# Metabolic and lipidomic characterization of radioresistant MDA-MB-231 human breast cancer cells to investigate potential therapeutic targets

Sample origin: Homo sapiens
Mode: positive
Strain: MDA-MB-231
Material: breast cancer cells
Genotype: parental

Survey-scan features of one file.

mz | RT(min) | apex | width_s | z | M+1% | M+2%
1127.0 | 0.15 | 1.2e4 | 1 | - | - | -
1031.6 | 0.15 | 1.2e4 | 1 | - | - | -
837.2 | 0.15 | 9.8e3 | 1 | - | - | -
958.5 | 0.15 | 9.4e3 | 1 | - | - | -
484.5 | 0.15 | 9.4e3 | 2 | - | - | -
564.2 | 0.15 | 1.9e4 | 11 | - | - | -
744.5 | 0.15 | 1.8e4 | 6 | 1 | 64 | -
642.6 | 0.15 | 1.6e4 | 7 | - | - | -
1061.4 | 0.15 | 1.4e4 | 2 | - | - | -
565.3 | 0.15 | 1.2e4 | 3 | - | - | -
1015.1 | 0.15 | 1.2e4 | 1 | - | - | -
580.4 | 0.15 | 1.1e4 | 2 | - | - | -
688.9 | 0.15 | 1.1e4 | 1 | - | - | -
1156.3 | 0.15 | 1.0e4 | 1 | - | - | -
551.1 | 0.15 | 1.0e4 | 1 | - | - | -
576.3 | 0.16 | 1.9e4 | 4 | - | - | -
1044.7 | 0.16 | 1.7e4 | 11 | - | - | -
783.1 | 0.16 | 1.6e4 | 1 | - | - | -
730.5 | 0.16 | 1.5e4 | 4 | - | - | -
986.8 | 0.16 | 1.4e4 | 2 | - | - | -
671.3 | 0.16 | 1.3e4 | 6 | - | - | -
616.1 | 0.16 | 1.3e4 | 3 | - | - | -
945.3 | 0.16 | 1.1e4 | 1 | - | - | -
531.7 | 0.16 | 1.1e4 | 2 | - | - | -
707.8 | 0.16 | 1.1e4 | 2 | - | - | -
836.9 | 0.16 | 1.1e4 | 3 | - | - | -
742.5 | 0.16 | 1.1e4 | 1 | - | - | -
832.0 | 0.16 | 2.1e4 | 9 | - | - | -
813.5 | 0.16 | 2.0e4 | 7 | - | - | -
1059.9 | 0.16 | 1.5e4 | 1 | - | - | -
777.5 | 0.16 | 1.5e4 | 4 | - | - | -
596.6 | 0.16 | 1.3e4 | 3 | - | - | -
536.9 | 0.16 | 1.3e4 | 2 | - | - | -
657.4 | 0.16 | 1.3e4 | 1 | 1 | 65 | -
1040.4 | 0.16 | 1.2e4 | 2 | - | - | -
842.1 | 0.16 | 1.2e4 | 2 | - | - | -
919.2 | 0.16 | 1.1e4 | 3 | - | - | -
630.1 | 0.16 | 1.1e4 | 2 | - | - | -
693.4 | 0.16 | 9.4e3 | 1 | - | - | -
623.2 | 0.16 | 2.0e4 | 5 | - | - | -
